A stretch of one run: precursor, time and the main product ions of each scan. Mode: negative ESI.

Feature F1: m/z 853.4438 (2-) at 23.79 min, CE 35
```
688.665|2.0
792.771|7.5
800.984|7.6
801.818|17.6
804.815|1.1
813.767|100.0
814.693|2.6
822.821|7.1
835.704|4.1
1015.602|1.2
1533.855|5.1
1534.806|3.4
```

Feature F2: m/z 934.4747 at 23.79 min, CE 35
```
396.336|3.2
409.315|1.4
449.299|1.6
461.310|1.6
479.430|2.3
660.471|3.1
677.462|3.6
743.533|3.3
744.532|3.2
787.489|18.8
805.490|100.0
890.586|1.1
916.379|2.9
917.555|1.5
```

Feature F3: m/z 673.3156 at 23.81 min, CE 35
```
241.216|5.5
257.155|3.1
265.166|1.7
284.094|1.7
353.292|4.0
370.305|3.4
397.273|16.3
415.412|6.6
499.285|16.1
526.364|6.2
527.455|14.9
544.354|54.4
613.497|2.3
631.377|13.0
637.217|2.1
638.361|11.7
655.499|31.2
656.404|100.0
```

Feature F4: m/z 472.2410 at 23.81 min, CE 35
```
339.301|30.0
340.258|7.7
357.264|39.4
410.242|1.2
411.306|2.0
436.265|5.2
454.282|100.0
455.240|11.2
```

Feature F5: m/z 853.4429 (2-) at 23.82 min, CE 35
```
688.640|1.7
792.506|6.5
800.567|4.3
801.606|19.0
813.599|100.0
822.636|8.3
835.529|4.6
1015.598|1.3
1377.747|1.1
1533.856|6.6
1534.894|1.4
```

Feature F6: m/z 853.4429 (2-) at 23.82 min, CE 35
```
688.611|1.7
792.772|7.3
801.260|13.8
802.039|6.5
804.968|1.9
813.804|100.0
822.787|6.1
835.789|4.7
1015.609|1.1
1533.813|4.1
1534.836|3.6
```

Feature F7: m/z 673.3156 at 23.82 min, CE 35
```
241.196|5.3
353.304|3.3
397.315|13.9
398.309|3.2
415.329|5.6
499.295|16.1
500.372|3.2
526.305|6.5
527.347|10.9
544.367|48.5
545.385|10.8
631.397|11.4
632.447|3.4
638.378|9.6
639.350|3.0
655.424|22.2
656.386|100.0
657.440|25.4
```

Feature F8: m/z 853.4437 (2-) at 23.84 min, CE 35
```
688.447|1.7
792.788|6.8
800.811|4.3
801.795|16.3
804.955|1.4
813.751|100.0
814.738|2.8
822.549|5.0
823.251|2.2
835.517|2.8
836.138|2.2
1533.765|4.6
1534.957|4.2
```

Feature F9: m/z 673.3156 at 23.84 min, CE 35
```
241.109|5.2
353.303|3.3
370.263|3.0
397.298|16.0
398.361|3.1
415.335|5.3
499.351|16.4
500.425|3.5
526.318|6.4
527.361|11.7
544.392|47.7
545.376|11.8
631.375|9.2
632.348|3.4
638.460|8.5
655.525|27.6
656.397|100.0
657.394|25.7
```

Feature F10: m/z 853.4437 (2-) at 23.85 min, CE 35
```
688.717|2.7
792.762|6.9
793.497|2.1
800.762|2.8
801.770|19.2
802.634|3.2
804.880|1.7
813.782|100.0
814.592|20.2
822.919|8.9
832.170|1.4
835.690|5.4
836.645|1.3
1533.867|6.0
1534.890|4.0
1535.914|2.0
```

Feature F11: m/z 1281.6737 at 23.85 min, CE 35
```
611.412|2.1
756.553|1.3
796.516|1.9
900.603|1.3
1007.768|2.5
1024.673|2.8
1047.589|2.0
1090.693|2.6
1091.702|3.2
1134.603|19.5
1152.663|100.0
1237.723|1.3
1263.639|6.3
1264.880|1.4
```

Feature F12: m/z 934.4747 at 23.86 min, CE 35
```
396.282|2.5
409.375|1.3
449.331|1.7
479.295|1.6
660.515|3.3
677.399|3.5
743.498|3.6
744.490|3.5
787.490|19.3
805.513|100.0
890.656|1.1
916.421|2.7
917.432|1.1
```

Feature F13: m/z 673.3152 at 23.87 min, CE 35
```
241.202|6.3
370.348|3.8
397.318|14.1
398.300|3.7
415.372|5.8
499.326|16.6
500.352|3.8
526.349|6.5
527.388|11.9
544.438|49.2
545.519|10.6
631.419|11.6
632.407|2.8
638.400|9.6
639.406|3.6
655.623|34.1
656.421|100.0
657.375|27.4
```

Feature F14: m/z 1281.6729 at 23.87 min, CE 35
```
611.436|1.4
628.519|1.0
796.485|1.5
997.648|1.4
1007.722|2.3
1024.412|3.2
1047.741|2.1
1090.669|2.6
1091.646|2.7
1134.628|19.6
1152.650|100.0
1263.617|8.7
1264.794|1.3
```

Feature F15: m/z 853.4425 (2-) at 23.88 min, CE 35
```
688.739|2.6
792.460|3.0
793.215|4.6
800.771|3.7
801.783|17.2
802.595|3.5
805.064|1.4
813.825|100.0
814.620|14.6
822.515|3.2
823.258|4.9
835.723|5.9
1015.600|1.6
1533.770|5.0
1534.905|3.5
1535.972|1.2
```

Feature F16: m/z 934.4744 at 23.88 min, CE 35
```
396.282|3.3
409.411|1.3
449.295|1.9
461.547|1.1
479.392|2.3
660.573|3.2
677.500|2.8
743.471|3.1
744.456|3.6
787.486|20.1
805.497|100.0
853.623|1.1
889.499|1.5
890.580|1.4
916.415|2.9
917.602|1.4
```

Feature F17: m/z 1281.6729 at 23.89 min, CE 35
```
611.360|2.8
756.571|1.5
796.458|1.5
900.572|1.8
997.624|1.7
1007.609|2.5
1024.611|4.3
1025.686|2.2
1047.540|2.9
1090.691|3.3
1091.624|4.6
1092.711|1.9
1134.591|18.8
1135.623|10.5
1152.685|100.0
1153.742|54.5
1263.586|7.0
1264.653|4.9
```

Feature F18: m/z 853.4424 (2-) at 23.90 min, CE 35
```
688.679|1.9
792.525|3.8
793.310|7.0
800.774|4.1
801.545|9.9
802.236|9.2
813.824|100.0
814.655|14.3
822.545|3.7
823.255|3.9
835.772|5.9
836.518|1.1
1533.760|4.0
1534.843|3.6
1535.981|1.3
```

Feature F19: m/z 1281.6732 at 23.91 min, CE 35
```
611.518|1.9
628.469|1.1
756.519|1.5
796.555|1.7
997.549|1.4
1007.629|2.0
1024.568|2.4
1047.613|1.8
1090.604|2.9
1091.674|2.5
1134.616|18.5
1152.677|100.0
1263.615|7.4
1264.632|1.6
```

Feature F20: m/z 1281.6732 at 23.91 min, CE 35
```
611.387|2.7
756.492|1.2
796.479|1.3
900.583|1.3
997.666|1.5
1007.664|2.1
1024.620|3.2
1025.752|1.5
1047.596|2.1
1090.710|2.7
1091.678|4.0
1134.627|18.9
1135.691|9.7
1152.686|100.0
1153.684|40.6
1237.715|1.2
1263.671|9.1
1264.688|5.1
```

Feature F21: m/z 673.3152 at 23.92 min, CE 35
```
397.344|8.0
398.307|5.6
399.272|5.8
417.410|4.7
500.378|11.9
501.476|11.0
527.453|4.7
528.290|11.1
529.301|10.1
544.358|8.5
545.386|28.6
546.369|34.9
632.500|4.5
633.548|10.1
640.439|14.1
656.409|12.1
657.513|100.0
658.405|92.7
```

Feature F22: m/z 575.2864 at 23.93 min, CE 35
```
199.127|5.4
219.171|2.4
226.236|2.4
238.188|3.5
241.134|2.5
244.256|4.3
259.237|4.6
315.334|5.6
330.147|100.0
338.363|2.1
348.140|2.7
382.356|6.0
426.186|7.4
487.451|4.4
513.466|3.3
531.238|17.8
556.311|14.4
557.423|78.9
```

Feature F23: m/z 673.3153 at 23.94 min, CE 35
```
241.151|3.3
397.262|6.4
398.286|9.7
416.369|5.0
499.320|3.9
500.317|12.1
527.379|7.9
528.392|10.7
529.404|3.7
544.412|10.2
545.366|37.2
546.496|12.6
632.306|10.2
633.394|4.4
639.455|8.5
656.503|30.2
657.391|100.0
658.418|36.2
```

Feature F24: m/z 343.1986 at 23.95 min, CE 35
```
112.949|3.7
113.980|7.3
130.943|14.6
211.179|1.0
228.151|100.0
299.275|1.8
324.116|1.2
325.218|43.9
```

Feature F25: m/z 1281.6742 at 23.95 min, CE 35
```
611.474|3.3
628.493|1.6
796.515|2.2
1007.682|1.9
1008.698|1.5
1024.740|2.8
1025.807|1.5
1047.522|2.3
1048.597|1.3
1090.897|2.2
1091.657|3.4
1134.628|20.0
1135.785|10.2
1152.708|100.0
1153.675|50.8
1237.653|1.7
1263.602|10.1
1264.655|6.9
```

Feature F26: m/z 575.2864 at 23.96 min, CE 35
```
199.131|6.2
219.179|3.9
243.227|1.8
244.277|5.6
259.278|3.0
315.308|4.9
330.163|100.0
375.210|1.7
382.350|5.5
397.149|1.7
426.216|9.3
449.214|1.8
487.447|3.6
513.337|2.0
530.682|3.0
531.346|18.0
556.346|22.4
557.389|83.6
```

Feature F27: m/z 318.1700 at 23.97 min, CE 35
```
199.158|2.2
217.131|7.9
244.168|1.8
274.173|100.0
```

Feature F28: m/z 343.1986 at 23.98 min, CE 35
```
112.866|2.7
113.986|8.8
131.038|16.1
211.224|1.6
228.169|100.0
299.165|1.9
325.288|40.4
```

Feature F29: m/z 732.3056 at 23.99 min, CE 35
```
369.240|5.8
387.318|1.7
449.138|1.5
467.298|9.6
696.345|5.5
714.319|100.0
```

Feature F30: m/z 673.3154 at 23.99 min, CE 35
```
241.172|2.9
397.340|6.5
398.290|9.4
499.441|5.7
500.363|11.3
501.437|3.3
527.350|6.4
528.375|10.1
544.445|13.4
545.407|38.4
546.407|11.8
632.427|9.3
633.397|3.9
639.401|8.6
640.408|3.9
656.422|24.5
657.378|100.0
658.424|29.0
```

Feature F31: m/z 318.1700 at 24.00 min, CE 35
```
199.128|1.4
217.176|7.7
244.232|1.9
274.175|100.0
```

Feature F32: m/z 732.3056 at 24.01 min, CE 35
```
369.243|5.9
370.428|1.1
449.301|1.5
467.234|7.4
468.335|2.3
696.327|4.0
697.374|1.3
714.360|100.0
715.352|30.2
```

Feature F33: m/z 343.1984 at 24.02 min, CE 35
```
112.949|3.1
113.977|9.5
131.014|16.5
211.249|1.3
228.182|100.0
299.275|2.3
325.306|38.7
```

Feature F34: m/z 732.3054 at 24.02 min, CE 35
```
369.340|5.4
387.277|1.0
449.238|1.4
467.346|9.4
696.314|5.1
714.355|100.0
```

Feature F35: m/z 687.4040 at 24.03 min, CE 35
```
325.134|1.8
342.220|2.0
343.243|100.0
555.338|1.1
589.322|3.1
598.475|4.8
637.564|1.8
642.368|4.2
643.560|3.9
646.870|2.2
657.576|3.7
668.794|4.5
669.570|1.5
```

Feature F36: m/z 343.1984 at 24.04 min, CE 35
```
113.013|3.1
113.973|8.6
130.946|16.5
211.175|1.3
228.203|100.0
229.262|12.4
299.299|1.4
325.199|41.7
326.235|7.4
```

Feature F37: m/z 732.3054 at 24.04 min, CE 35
```
369.292|5.3
370.293|1.4
387.265|1.7
467.265|8.3
468.269|1.5
696.370|4.8
697.296|2.0
714.379|100.0
715.359|35.1
```

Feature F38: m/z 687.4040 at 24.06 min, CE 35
```
228.281|4.6
342.177|1.1
343.298|100.0
555.940|1.5
598.640|1.4
642.438|4.9
643.516|1.7
668.547|1.7
669.340|2.6
```

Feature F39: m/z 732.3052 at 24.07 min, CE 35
```
369.245|5.6
387.288|1.4
449.267|1.3
467.229|8.4
670.446|1.0
696.313|5.4
714.331|100.0
```

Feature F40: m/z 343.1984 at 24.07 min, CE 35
```
113.970|9.0
131.052|18.4
228.167|100.0
229.170|14.8
299.348|2.3
325.227|46.2
326.268|9.1
```

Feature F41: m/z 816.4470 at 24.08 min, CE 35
```
423.400|25.6
441.459|21.8
467.734|31.0
472.280|26.9
496.425|59.0
517.522|19.9
599.345|38.5
668.492|31.2
692.719|42.4
701.287|31.9
718.288|22.4
725.494|55.3
726.563|56.2
754.641|21.1
772.465|100.0
776.229|28.0
781.097|19.3
798.348|85.0
```

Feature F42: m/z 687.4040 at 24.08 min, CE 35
```
343.314|100.0
344.393|25.1
387.025|5.0
395.144|4.6
511.537|5.5
514.506|5.2
558.387|5.6
580.051|8.9
582.577|8.1
587.385|7.3
608.383|13.1
626.188|5.3
638.837|7.9
643.434|14.8
644.652|11.2
657.608|13.0
660.938|6.0
670.275|69.2
```

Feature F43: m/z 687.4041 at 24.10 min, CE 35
```
228.248|4.8
325.255|1.6
343.221|100.0
642.243|1.1
```

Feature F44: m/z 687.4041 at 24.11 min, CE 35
```
228.245|6.5
343.204|100.0
344.282|7.5
467.166|4.9
477.202|3.3
514.753|3.4
555.252|2.3
558.586|2.2
579.981|4.5
590.296|2.3
598.211|3.3
608.413|18.9
643.220|8.3
644.349|10.9
652.548|2.8
657.826|3.4
658.657|2.8
670.289|48.3
```

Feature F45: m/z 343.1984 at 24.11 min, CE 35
```
113.001|3.4
113.956|8.9
130.986|18.2
211.171|1.0
228.193|100.0
229.211|12.4
299.267|1.9
325.235|46.8
326.171|6.5
```

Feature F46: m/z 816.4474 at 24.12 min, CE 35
```
390.976|12.0
472.418|31.3
495.505|24.3
683.653|16.2
690.590|28.6
712.401|24.0
718.481|11.7
725.834|71.7
726.662|100.0
736.507|62.2
738.399|15.0
771.597|59.8
772.444|48.8
785.970|18.4
786.690|16.8
797.668|34.5
798.597|91.3
799.499|41.8
```

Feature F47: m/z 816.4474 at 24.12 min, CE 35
```
365.451|11.9
452.466|13.7
472.407|14.9
516.466|9.4
655.524|10.3
670.703|34.5
713.254|13.6
726.555|45.2
727.481|12.0
751.536|19.1
754.513|17.5
773.485|30.5
781.271|26.9
796.041|30.0
798.492|44.5
799.712|100.0
800.624|17.7
808.745|9.9
```

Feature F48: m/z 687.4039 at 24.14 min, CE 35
```
228.220|3.4
343.252|100.0
580.292|1.0
608.467|2.7
638.675|2.0
643.642|2.6
644.465|1.6
652.271|1.4
670.434|7.4
```

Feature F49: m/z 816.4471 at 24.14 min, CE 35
```
363.351|6.3
471.124|6.5
472.245|63.5
534.596|15.7
597.352|17.3
634.724|10.9
669.144|8.4
695.904|12.7
718.278|13.8
725.392|100.0
726.311|94.1
736.580|30.9
758.489|6.1
771.748|18.9
772.540|19.2
781.324|9.5
785.670|9.1
798.361|95.3
```

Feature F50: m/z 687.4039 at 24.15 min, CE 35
```
343.261|7.8
344.239|7.2
345.378|12.9
369.238|2.4
415.386|1.4
427.761|1.9
460.472|1.7
515.483|1.3
542.377|1.4
551.319|1.7
562.834|1.4
585.485|2.3
601.452|2.4
609.344|15.2
644.662|3.2
645.469|5.4
658.407|2.6
671.433|100.0
```

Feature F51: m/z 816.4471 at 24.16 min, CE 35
```
435.146|14.8
540.037|20.4
554.429|15.9
555.610|37.9
568.788|25.9
590.111|13.5
598.441|11.7
600.754|17.0
721.465|21.2
726.956|46.0
734.554|38.2
738.095|9.8
768.445|49.6
771.767|22.2
773.727|11.0
798.462|48.5
799.600|100.0
800.503|23.1
```

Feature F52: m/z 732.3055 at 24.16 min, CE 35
```
369.310|5.4
370.365|1.0
387.314|1.6
449.309|1.5
467.285|8.5
468.283|1.8
688.449|1.4
696.363|4.8
697.460|1.6
714.367|100.0
715.347|34.0
```

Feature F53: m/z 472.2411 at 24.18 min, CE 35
```
339.297|28.6
340.389|6.1
357.282|35.8
411.370|2.8
436.317|6.4
454.314|100.0
455.219|12.6
```

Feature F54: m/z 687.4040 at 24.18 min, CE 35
```
228.038|2.7
343.222|29.2
344.275|37.1
345.319|27.5
435.442|4.5
467.450|2.1
510.232|1.8
515.490|3.1
585.569|5.7
599.520|2.1
603.262|2.8
609.461|20.0
639.934|5.1
642.915|2.2
644.480|8.0
645.573|5.4
653.411|3.8
671.425|100.0
```

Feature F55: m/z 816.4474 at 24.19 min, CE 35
```
445.340|16.6
532.492|24.9
620.312|25.4
642.130|17.8
652.542|16.1
655.474|10.0
671.487|36.8
681.751|29.7
688.566|11.0
707.775|14.6
719.256|11.2
726.968|29.5
727.735|15.4
737.588|30.2
773.565|43.8
795.557|51.5
798.798|100.0
799.405|66.2
```

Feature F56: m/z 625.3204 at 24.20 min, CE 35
```
228.286|1.3
343.297|100.0
365.991|1.0
379.143|1.5
400.303|7.9
432.240|1.9
466.061|2.1
547.351|1.5
581.471|1.7
589.765|1.4
595.421|2.9
606.896|2.6
607.538|3.3
608.966|1.1
615.430|1.4
616.081|1.1
616.818|1.5
```

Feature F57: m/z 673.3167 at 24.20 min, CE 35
```
241.215|5.7
353.249|2.3
370.296|4.8
380.366|4.8
397.270|16.5
415.329|8.3
499.256|16.0
509.494|2.0
526.324|10.4
527.470|9.8
544.335|57.5
558.370|6.5
613.464|2.0
631.442|10.7
638.311|23.8
654.805|6.4
655.470|63.2
656.398|100.0
```

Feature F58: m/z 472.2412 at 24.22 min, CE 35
```
339.260|26.8
340.364|8.2
357.362|36.6
411.452|2.0
436.258|6.0
454.277|100.0
455.231|12.2
```

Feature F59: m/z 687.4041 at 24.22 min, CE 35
```
343.328|37.9
344.325|28.3
345.285|28.7
440.806|2.9
515.314|7.9
553.674|2.6
558.422|2.9
569.518|2.9
594.059|4.9
602.929|8.4
609.478|9.7
625.015|2.5
644.688|8.8
645.529|5.6
658.365|2.5
667.293|4.4
670.828|20.2
671.486|100.0
```

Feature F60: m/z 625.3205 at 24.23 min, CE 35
```
228.213|4.3
343.308|100.0
400.144|5.3
432.304|1.3
488.342|1.1
527.202|1.2
552.623|1.7
581.395|1.2
595.331|4.3
607.402|1.3
615.738|7.0
```

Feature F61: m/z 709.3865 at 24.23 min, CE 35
```
228.264|7.0
325.243|2.8
343.214|100.0
365.212|1.3
691.269|1.2
```

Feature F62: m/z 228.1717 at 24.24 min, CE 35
```
79.937|2.0
80.914|2.2
112.066|1.8
114.961|31.8
129.082|28.9
145.962|5.1
147.997|11.2
155.810|1.3
171.078|1.3
183.127|57.4
185.062|15.7
210.146|94.0
211.168|100.0
```

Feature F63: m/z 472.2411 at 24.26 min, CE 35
```
339.313|28.2
340.364|8.0
343.307|1.0
357.299|34.5
411.316|2.6
436.295|6.0
454.288|100.0
455.289|12.3
```

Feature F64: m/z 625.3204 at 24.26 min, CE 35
```
228.154|4.7
281.333|6.2
325.391|19.1
343.129|100.0
```

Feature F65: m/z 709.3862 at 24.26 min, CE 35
```
228.263|7.8
325.384|1.3
343.225|100.0
365.309|1.6
691.241|1.8
```

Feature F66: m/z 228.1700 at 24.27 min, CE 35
```
79.954|1.9
80.881|3.3
112.126|1.8
114.961|26.7
128.987|22.5
145.985|4.9
148.021|12.8
164.056|1.8
183.154|63.7
183.981|2.1
185.156|30.9
210.134|84.6
211.196|100.0
```

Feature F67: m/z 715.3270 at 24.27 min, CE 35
```
240.258|1.6
339.306|9.5
357.300|5.0
436.351|4.4
454.254|30.3
467.341|2.9
568.470|1.9
582.390|7.9
583.360|2.8
586.386|1.7
599.510|2.5
600.482|6.4
671.530|6.6
679.392|16.1
680.372|5.2
696.580|18.2
697.423|100.0
698.470|18.0
```

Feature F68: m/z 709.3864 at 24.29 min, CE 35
```
228.139|7.6
325.186|1.2
343.213|100.0
```

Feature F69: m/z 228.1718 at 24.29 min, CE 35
```
79.925|1.5
80.901|2.5
114.938|32.4
129.056|28.4
145.928|9.3
148.051|15.5
164.028|1.8
171.170|1.5
183.141|58.9
184.002|2.3
185.097|18.0
210.140|97.9
211.101|100.0
```

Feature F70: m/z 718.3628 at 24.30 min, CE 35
```
257.176|4.0
354.275|8.2
359.322|11.4
372.238|4.6
398.316|12.6
416.357|9.9
460.301|16.4
527.423|6.6
545.469|22.3
571.457|4.4
589.371|100.0
630.460|3.4
656.429|21.7
673.301|4.3
674.418|90.7
699.435|19.2
700.388|55.8
708.674|5.3
```

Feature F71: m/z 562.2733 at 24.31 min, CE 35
```
228.257|3.7
343.234|100.0
397.238|3.6
453.071|2.6
453.920|3.3
471.356|4.1
472.405|6.3
481.377|8.4
482.344|2.3
483.140|3.6
501.353|3.6
513.379|6.6
514.496|2.6
516.500|11.2
526.230|13.5
543.329|30.2
544.320|26.4
545.494|5.5
```

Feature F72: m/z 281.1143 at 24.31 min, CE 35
```
237.138|100.0
```

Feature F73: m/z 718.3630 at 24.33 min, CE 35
```
245.184|3.5
257.135|2.4
354.360|5.2
359.347|10.2
398.418|9.4
416.380|13.2
424.291|3.6
460.406|14.5
527.390|4.9
545.383|26.3
571.458|4.7
589.370|100.0
630.504|4.0
656.367|21.4
673.459|4.7
674.505|74.0
699.481|14.5
700.395|44.8
```

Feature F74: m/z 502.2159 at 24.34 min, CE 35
```
223.134|2.1
242.189|2.6
351.223|1.1
368.370|11.4
369.263|27.6
386.272|29.2
387.286|100.0
440.351|5.0
457.300|2.7
466.271|1.3
484.222|84.5
485.166|1.1
```

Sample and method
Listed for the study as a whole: food metagenome, blank sample
Instrument: LTQ-FT (Thermo Fisher Scientific)
Sample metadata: food: Cheeses (processed); organism: food metagenome
Title: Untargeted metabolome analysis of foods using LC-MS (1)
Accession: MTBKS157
